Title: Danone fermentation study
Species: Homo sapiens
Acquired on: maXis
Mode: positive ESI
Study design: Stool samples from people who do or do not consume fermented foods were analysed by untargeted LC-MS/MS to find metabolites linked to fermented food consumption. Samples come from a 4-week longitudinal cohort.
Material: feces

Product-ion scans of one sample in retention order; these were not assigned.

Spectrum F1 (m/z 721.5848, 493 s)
major (>25%)	186.1218 505.3343 721.5813
minor (<25%)	87.0480 99.0785 117.0898 175.1339 184.8887 215.1442 233.1702 244.1659 273.2725 313.1947 332.2190 360.2518 390.2631 447.2973 448.3053 563.3773 577.5139 621.4137 719.5347

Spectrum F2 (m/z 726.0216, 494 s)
major (>25%)	117.0907 175.1313 505.3323 717.5178 722.5917 723.3957 724.4089 724.4666 726.0220
minor (<25%)	81.0321 90.9764 244.1656 331.2306 389.2577 429.2723 447.2961 592.8051 721.1605 722.9781 723.5245 723.6075 724.3785

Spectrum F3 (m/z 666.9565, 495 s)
major (>25%)	226.9498 599.4272 621.4208 664.4502 666.9473
minor (<25%)	90.9775 101.0639 177.1161 248.1269 252.8737 311.2856 319.2107 337.0746 462.8718 550.7582 596.2847 600.4427 646.3577 656.8842 663.4520 663.5038 665.4314

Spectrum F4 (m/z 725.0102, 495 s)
major (>25%)	99.0832 117.0891 175.1384 194.0452 226.9636 244.1662 387.2457 389.0274 420.9686 447.2929 503.3195 545.3573 563.3691 599.4431 680.4571 706.7983 718.0237 719.0189 721.5875 722.5841 723.3954 723.4799

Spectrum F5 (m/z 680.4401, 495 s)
major (>25%)	365.1368 366.1389 680.4398
minor (<25%)	80.9468 138.0273 178.1051 184.8862 226.9436 337.0983 364.1287 367.1369 410.8539 443.2012 603.3277 631.4137 663.5372 670.3922 677.4061 677.5385 677.9116 678.3859 678.4267

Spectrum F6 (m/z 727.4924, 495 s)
major (>25%)	727.4916
minor (<25%)	117.0951 186.1231 214.1414 226.9482 272.1861 273.1857 302.2065 320.8627 331.2260 337.1051 447.2963 505.3350 563.3845 599.4253 653.7010 717.5100 724.3930 724.4599 724.8105 724.9808 725.4785

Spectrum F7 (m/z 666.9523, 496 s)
major (>25%)	87.0449 599.4272 600.4459 621.4083 666.9608
minor (<25%)	109.0667 145.0880 203.1293 226.9516 242.1416 258.1638 294.9541 326.9872 346.7952 362.9319 600.6353 622.4178 646.4314 646.9197 663.4633 664.4465 665.4199

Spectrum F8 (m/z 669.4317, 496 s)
major (>25%)	669.4308
minor (<25%)	87.0441 90.9755 158.9597 200.1255 203.1308 226.9483 258.1680 325.1984 365.1380 476.2849 599.4298 600.4389 604.4101 621.4147 646.9269 647.4188 665.9241 665.9852 666.8845 666.9553 667.4589

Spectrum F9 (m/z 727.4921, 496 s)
major (>25%)	727.4888
minor (<25%)	115.0758 164.8526 166.1232 177.1178 213.1068 226.9472 233.1733 255.1463 320.8676 337.1044 615.3013 671.3752 724.3682 724.4821 724.8225 724.9797 725.0180 725.1417 725.4132 725.4948 725.7344

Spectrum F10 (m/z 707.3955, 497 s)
major (>25%)	365.1383 707.3969
minor (<25%)	117.0938 137.1039 161.1340 184.0706 187.0927 233.1683 236.1542 280.2689 291.2213 309.8921 337.1098 365.0918 366.1416 582.4695 669.4369 669.9325 703.5977 703.9814 705.4426 705.5318

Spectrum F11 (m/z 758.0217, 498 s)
major (>25%)	365.1341 758.0190
minor (<25%)	108.0895 226.9552 264.9380 273.1877 331.2325 337.1037 366.1400 389.2458 483.3843 488.8565 641.9482 670.4285 721.8522 726.4672 728.5010 755.0219 755.5422 755.5881 755.6379 756.0631

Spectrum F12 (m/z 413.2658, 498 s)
major (>25%)	413.2688
minor (<25%)	101.0585 129.0733 184.8884 187.1070 188.9445 200.1411 217.0768 218.9220 302.1427 346.2485 347.0234 393.2536 396.3725 396.8599 408.8806 411.2961 411.3636
